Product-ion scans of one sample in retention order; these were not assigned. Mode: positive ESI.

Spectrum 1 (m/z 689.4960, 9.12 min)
m/z|Intensity [%]
689.497|100
605.396|2
335.212|1
321.237|2
271.130|1
256.160|1
184.077|1
123.081|2
87.043|1
57.069|2
55.055|2

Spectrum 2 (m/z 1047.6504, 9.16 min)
m/z|Intensity [%]
1047.651|100
1045.254|1
1013.670|1
1012.671|2
1011.670|2
1004.511|1
992.520|1
855.579|1
735.416|1
685.456|1
645.464|1
614.562|1
571.339|2
371.224|1
349.207|1
335.217|1
213.062|2

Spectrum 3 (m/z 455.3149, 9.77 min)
m/z|Intensity [%]
455.313|100
329.171|2
315.159|1
175.016|12
171.004|2
57.069|2

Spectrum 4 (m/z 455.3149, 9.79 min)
m/z|Intensity [%]
455.313|100
329.170|2
315.156|4
314.200|1
175.014|11
157.004|2

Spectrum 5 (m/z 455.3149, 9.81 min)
m/z|Intensity [%]
455.313|100
315.157|3
177.018|3
176.019|2
175.016|10
171.003|1

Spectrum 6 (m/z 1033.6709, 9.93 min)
m/z|Intensity [%]
1033.670|100
1021.580|1
1000.702|2
999.699|4
998.701|23
998.170|1
997.695|43
995.690|2
899.445|1
885.611|1
885.563|2
871.570|1
727.428|1
723.440|2
721.440|5
686.470|4
685.463|8
667.451|1
602.734|1
601.373|2
513.353|1
431.233|1
375.249|3
335.220|8
283.174|2
222.130|2
145.099|1
67.056|1

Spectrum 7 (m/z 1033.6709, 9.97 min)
m/z|Intensity [%]
1033.670|100
1001.708|1
1000.695|5
999.698|7
999.335|1
998.698|34
998.411|1
998.191|1
997.694|38
980.681|1
838.526|1
820.593|1
723.441|4
721.437|2
709.544|1
705.477|1
687.487|1
687.456|1
686.464|6
685.467|17
667.451|1
575.347|2
573.376|1
371.192|3
335.223|5
135.115|2
69.071|1
55.054|1

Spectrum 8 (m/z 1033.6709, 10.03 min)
m/z|Intensity [%]
1033.671|100
1031.645|1
998.690|3
997.706|5
685.463|1
95.086|2

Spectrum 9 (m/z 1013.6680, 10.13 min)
m/z|Intensity [%]
1013.666|100
701.434|1

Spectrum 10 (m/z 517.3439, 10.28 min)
m/z|Intensity [%]
422.311|3
379.189|5
378.192|16
377.188|91
364.174|4
336.395|2
253.051|6
252.048|22
251.241|2
251.046|100
249.147|7
85.101|27
71.084|7
57.071|11

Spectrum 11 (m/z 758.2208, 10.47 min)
m/z|Intensity [%]
758.221|32
506.092|14
505.109|20
504.109|24
503.199|2
503.106|57
432.076|5
431.087|11
430.088|15
430.019|4
429.087|55
416.032|8
415.037|9
357.069|5
356.070|9
355.067|29
343.016|20
342.019|8
341.016|25
295.102|6
284.058|4
283.046|26
282.049|11
281.051|100
222.082|4
221.085|32
147.064|9
73.047|15

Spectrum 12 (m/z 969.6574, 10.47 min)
m/z|Intensity [%]
969.660|100
938.295|4
704.480|9
643.451|7
628.421|4
508.472|5
349.198|2
314.278|5
279.222|3

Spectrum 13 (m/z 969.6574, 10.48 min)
m/z|Intensity [%]
969.661|100
953.713|13
951.613|15
901.652|10
869.629|2
854.676|5
826.545|8
807.604|14
753.489|4
715.555|2
715.425|8
714.421|4
713.423|8
644.472|3
643.461|2
600.462|9
393.292|12
373.034|2
349.189|8
298.275|19
259.157|6
223.130|7
202.073|4

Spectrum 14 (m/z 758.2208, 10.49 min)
m/z|Intensity [%]
563.078|6
417.036|10
416.034|17
415.037|35
402.982|6
356.066|10
355.068|29
344.017|10
343.016|15
342.017|27
341.016|54
326.967|23
284.044|6
283.046|19
282.053|45
281.052|100
266.997|17
223.084|8
223.062|8
222.084|8
221.084|66
208.030|11
207.031|27
149.043|9
147.065|76
138.138|7
74.048|10
73.047|91

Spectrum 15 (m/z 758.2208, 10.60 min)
m/z|Intensity [%]
431.088|6
417.027|5
416.033|6
415.037|14
400.983|6
357.064|5
356.072|6
355.068|17
343.018|8
342.016|17
341.017|54
327.966|6
326.965|19
324.984|11
298.087|5
283.049|21
282.050|41
281.050|100
266.997|11
225.044|4
222.084|5
221.085|43
208.035|8
207.031|26
149.063|7
147.064|68
74.047|6
73.046|84

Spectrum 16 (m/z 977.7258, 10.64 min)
m/z|Intensity [%]
977.722|100
900.220|3
811.410|2
663.492|1
647.484|1
429.098|1
95.084|8

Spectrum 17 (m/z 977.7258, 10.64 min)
m/z|Intensity [%]
977.728|100
869.564|5
803.670|3
722.824|1
721.573|2
721.485|13
695.489|2
648.477|4
647.486|5
582.294|4
521.308|5
414.264|6
353.229|1
283.255|2
260.229|3
85.063|6

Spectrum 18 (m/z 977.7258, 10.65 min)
m/z|Intensity [%]
977.724|69
723.180|5
722.501|12
721.486|7
695.556|21
650.498|13
648.493|16
647.485|41
641.439|7
637.261|9
565.380|4
497.390|9
419.239|7
400.990|7
354.236|4
353.227|100
324.220|16
319.264|10
311.294|11
307.223|7
295.227|15
131.084|7
109.099|9
107.083|14
98.983|13
97.066|12
71.087|6
55.054|11

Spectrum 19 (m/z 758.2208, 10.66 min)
m/z|Intensity [%]
758.219|34
653.404|5
506.111|11
505.105|18
504.109|47
503.105|54
432.080|8
431.083|17
430.093|14
429.088|34
416.036|10
415.038|9
370.121|6
357.068|9
356.069|15
355.068|26
342.014|10
341.019|16
339.283|8
295.102|6
283.047|12
282.052|31
281.052|100
222.088|6
221.084|34
208.030|6
184.073|10
147.065|13

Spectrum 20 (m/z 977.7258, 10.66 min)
m/z|Intensity [%]
977.728|100
961.639|4
931.641|3
925.702|3
704.495|1
647.495|5
503.094|9
501.147|5
429.082|9
393.283|1
353.224|4
341.298|9

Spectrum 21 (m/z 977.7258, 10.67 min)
m/z|Intensity [%]
977.728|89
722.487|26
721.489|60
699.444|20
650.489|19
649.481|9
648.487|50
647.484|58
515.161|15
489.362|15
393.264|39
375.253|13
354.232|21
353.229|100
340.264|27
336.217|27
278.218|14
249.222|23
186.068|8
184.143|8
166.130|28
147.064|18
139.112|18
113.098|10
108.091|39
107.043|14
57.071|27
55.052|8

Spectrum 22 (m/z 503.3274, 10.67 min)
m/z|Intensity [%]
252.048|14
251.045|100
251.020|13
215.024|4
175.014|8
157.002|5
154.073|8
154.051|2
153.069|15
95.049|13
77.039|11
73.028|1
57.069|11

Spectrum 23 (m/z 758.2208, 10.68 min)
m/z|Intensity [%]
758.219|43
559.493|6
506.111|7
505.104|19
504.105|12
503.107|40
493.048|7
432.084|10
431.089|26
430.091|27
429.085|51
417.033|5
416.037|21
415.034|6
382.280|9
369.119|19
357.075|4
357.048|5
356.067|7
355.068|38
341.018|53
295.103|9
283.046|15
282.053|22
281.051|100
221.082|44
209.027|7
74.049|9

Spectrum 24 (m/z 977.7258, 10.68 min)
m/z|Intensity [%]
977.717|100
942.653|6
794.586|8
740.696|2
689.363|2
663.399|3
654.328|10
649.333|2
647.492|6
591.563|4
548.397|6
519.357|8
503.095|4
490.354|3
485.434|7
429.084|6
355.290|7
353.230|7
343.186|16
295.228|14
71.084|9

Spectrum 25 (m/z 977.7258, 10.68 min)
m/z|Intensity [%]
977.725|93
963.638|50
811.567|26
780.529|24
735.397|8
723.479|11
722.497|9
722.097|20
721.496|76
707.378|23
685.480|35
667.399|35
649.485|51
648.493|26
647.484|30
600.156|69
415.149|44
400.981|41
353.232|80
324.163|15
318.250|43
167.109|23
144.094|46
121.063|48
97.027|59
80.056|98
67.055|47
58.074|100

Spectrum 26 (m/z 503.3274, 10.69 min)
m/z|Intensity [%]
327.959|16
253.050|35
251.046|100
230.113|24

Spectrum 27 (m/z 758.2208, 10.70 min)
m/z|Intensity [%]
758.225|20
563.068|5
505.106|9
504.451|3
504.103|34
503.103|65
446.116|7
432.084|4
431.085|27
430.084|17
429.088|26
415.041|26
414.976|6
358.070|4
355.069|16
342.017|18
341.016|27
295.202|7
284.043|9
283.048|22
282.051|9
281.051|100
223.079|6
222.087|7
221.085|53
208.031|20
148.064|9
147.067|27

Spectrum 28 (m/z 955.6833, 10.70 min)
m/z|Intensity [%]
955.682|100
926.634|10
799.528|18
786.541|5
710.378|8
661.480|20
659.459|2
632.451|3
618.270|8
577.553|10

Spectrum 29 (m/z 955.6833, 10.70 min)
m/z|Intensity [%]
955.677|100
951.679|2
941.238|6
841.496|2
823.453|5
752.553|2
691.527|7
671.480|3
671.443|7
657.427|13
649.513|19
644.463|4
643.455|12
629.434|10
368.227|10
336.221|11
335.219|5
313.276|5
229.159|15
175.130|7
147.079|9
133.088|8
111.116|7
81.071|7

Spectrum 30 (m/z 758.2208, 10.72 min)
m/z|Intensity [%]
566.076|11
515.406|2
505.104|40
504.103|27
503.106|26
483.363|5
431.082|25
430.090|43
429.083|24
416.038|21
415.035|15
369.122|26
358.068|20
357.066|17
356.135|5
355.067|10
344.211|16
342.015|2
341.013|42
295.123|20
284.051|14
283.043|14
282.050|100
281.055|72
224.065|22
221.089|21
147.066|31
101.074|8

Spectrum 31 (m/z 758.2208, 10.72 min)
m/z|Intensity [%]
742.705|9
728.569|8
415.033|9
400.985|11
357.652|6
357.061|5
355.068|17
343.010|10
342.021|12
341.018|19
326.970|5
324.980|15
283.046|22
282.051|35
281.051|81
267.998|11
267.001|13
223.062|12
222.936|10
222.081|5
221.087|31
207.033|13
149.063|8
147.066|71
123.042|13
83.087|9
75.042|16
73.046|100

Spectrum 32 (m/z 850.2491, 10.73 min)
m/z|Intensity [%]
833.534|11
832.599|9
680.479|8
466.214|8
431.087|22
430.081|12
429.084|24
371.098|30
356.070|14
355.218|4
355.072|60
344.018|25
343.017|5
342.016|26
341.829|9
341.018|100
297.081|8
289.173|7
283.048|24
281.055|66
279.268|11
267.999|7
266.998|37
223.062|5
221.088|8
207.028|5
149.059|18
73.046|61

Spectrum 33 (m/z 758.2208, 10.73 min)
m/z|Intensity [%]
758.224|15
728.575|26
723.571|5
671.435|5
505.106|33
504.319|7
504.103|52
503.144|6
503.102|32
455.329|14
431.087|13
430.088|13
430.020|8
429.085|30
357.069|19
356.073|13
355.068|20
329.971|4
295.103|37
282.052|15
281.050|100
248.090|12
239.271|15
208.030|20
207.030|38
191.000|19
184.073|32
97.099|34

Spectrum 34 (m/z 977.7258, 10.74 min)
m/z|Intensity [%]
977.722|100
961.726|4
944.736|5
925.704|3
924.659|4
920.624|1
919.780|2
657.449|3
650.502|7
619.459|8
603.412|5
503.101|4
355.065|10
311.048|8
217.195|5
165.127|9
67.053|12

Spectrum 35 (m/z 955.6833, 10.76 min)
m/z|Intensity [%]
955.682|100
939.596|8
921.687|3
911.599|2
775.599|12
664.489|12
657.515|9
645.460|2
625.506|4
604.467|15
351.253|26
309.245|21
281.226|9

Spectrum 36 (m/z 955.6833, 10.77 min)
m/z|Intensity [%]
955.677|100
940.626|6
685.454|6
643.458|8
591.480|18
584.303|9
449.376|5
339.283|19
277.216|19
211.113|17
193.048|13
97.101|8

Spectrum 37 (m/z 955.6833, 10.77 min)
m/z|Intensity [%]
955.681|78
912.680|5
868.673|24
847.406|19
827.565|3
686.465|16
685.464|27
685.334|6
655.465|10
644.457|32
643.451|100
643.396|6
489.361|20
375.252|34
373.233|10
336.225|26
335.219|64
201.162|19
183.137|11
146.100|10
119.083|38
95.084|14
85.101|35
70.073|21
69.068|42

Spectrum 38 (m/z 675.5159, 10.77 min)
m/z|Intensity [%]
675.511|100
546.250|16
391.252|8
363.248|3
335.222|27
119.085|4
107.086|4

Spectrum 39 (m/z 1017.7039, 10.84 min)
m/z|Intensity [%]
1017.697|100
1001.776|21
883.461|41
813.669|8
677.544|15
670.462|18
657.505|12
544.457|3
355.073|26
195.096|80

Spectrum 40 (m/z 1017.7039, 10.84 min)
m/z|Intensity [%]
1017.695|100
1001.630|4
986.872|7
984.705|11
983.709|51
929.682|1
929.650|5
780.500|6
774.638|3
720.873|4
685.463|3
591.394|7
389.302|9
361.212|24
337.289|6
337.269|8
329.948|4
291.267|5
280.094|13
277.223|20
273.181|5
218.200|12
133.100|7
90.975|19
57.035|31

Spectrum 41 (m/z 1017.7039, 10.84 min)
m/z|Intensity [%]
1017.707|4
996.644|8
984.719|19
983.772|22
983.726|36
942.707|3
884.463|20
874.690|12
827.586|10
685.445|14
672.496|21
671.487|100
573.339|18
453.242|31
445.281|12
373.191|12
357.063|10
335.213|39
249.179|9
165.087|13
137.132|58
109.099|38
107.083|16
57.069|3

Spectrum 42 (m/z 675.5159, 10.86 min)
m/z|Intensity [%]
675.511|100
391.240|37
336.219|35
335.219|44
333.328|15
89.059|16
85.100|41
60.044|17
57.069|33

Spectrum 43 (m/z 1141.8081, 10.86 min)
m/z|Intensity [%]
1141.819|100
849.683|21
208.036|14

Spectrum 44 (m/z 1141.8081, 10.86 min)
m/z|Intensity [%]
1141.816|100
995.591|7
994.987|8
885.609|3
829.576|44
585.501|10
191.146|37

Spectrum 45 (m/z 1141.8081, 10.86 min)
m/z|Intensity [%]
1141.807|60
1126.936|16
1097.708|2
1014.687|15
1007.611|25
1006.677|5
1002.775|9
998.691|22
830.667|12
830.589|25
829.573|30
804.458|19
686.461|33
685.466|100
467.204|32
303.183|45
222.089|26
148.924|56

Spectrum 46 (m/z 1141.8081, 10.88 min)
m/z|Intensity [%]
1141.804|100
1091.724|5
887.733|15
183.102|8

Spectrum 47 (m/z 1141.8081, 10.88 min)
m/z|Intensity [%]
1141.803|100
1013.652|19
927.500|6
890.207|6
830.593|11
829.566|24
723.516|10
719.430|7
686.466|16
685.448|7
579.363|9
439.111|14
281.161|11
249.108|17
137.096|20

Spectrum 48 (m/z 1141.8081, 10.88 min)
m/z|Intensity [%]
1141.806|100
1062.785|14
1007.678|24
998.700|29
997.698|26
984.712|10
889.625|34
835.497|19
831.539|8
830.573|25
829.578|79
686.482|6
685.982|2
685.468|69
587.454|8
567.968|15
547.412|18
480.341|25
465.348|24
414.228|13
375.245|9
336.223|20
335.219|40
79.055|32

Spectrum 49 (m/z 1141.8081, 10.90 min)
m/z|Intensity [%]
1141.805|100
816.606|4
506.322|4
167.141|17
121.065|4

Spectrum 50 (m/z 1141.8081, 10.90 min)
m/z|Intensity [%]
1141.812|100
1107.805|10
1105.782|3
1057.693|13
998.698|18
997.689|23
867.288|5
830.566|18
829.581|47
688.468|20
686.464|24
685.457|24
557.345|18
479.338|15
432.350|11
432.178|19
336.219|31
335.212|13
273.143|15
193.158|11
193.081|11
71.086|19

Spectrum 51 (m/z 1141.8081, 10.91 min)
m/z|Intensity [%]
1141.808|100
1135.164|4
830.596|8
829.566|3

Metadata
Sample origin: Tunicata
Mass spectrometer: 6545 Q-TOF LC/MS
Preparation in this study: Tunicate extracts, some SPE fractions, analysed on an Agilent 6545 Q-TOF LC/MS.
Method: Agilent 6545 Q-TOF LC/MS
Material: tunicate
Project: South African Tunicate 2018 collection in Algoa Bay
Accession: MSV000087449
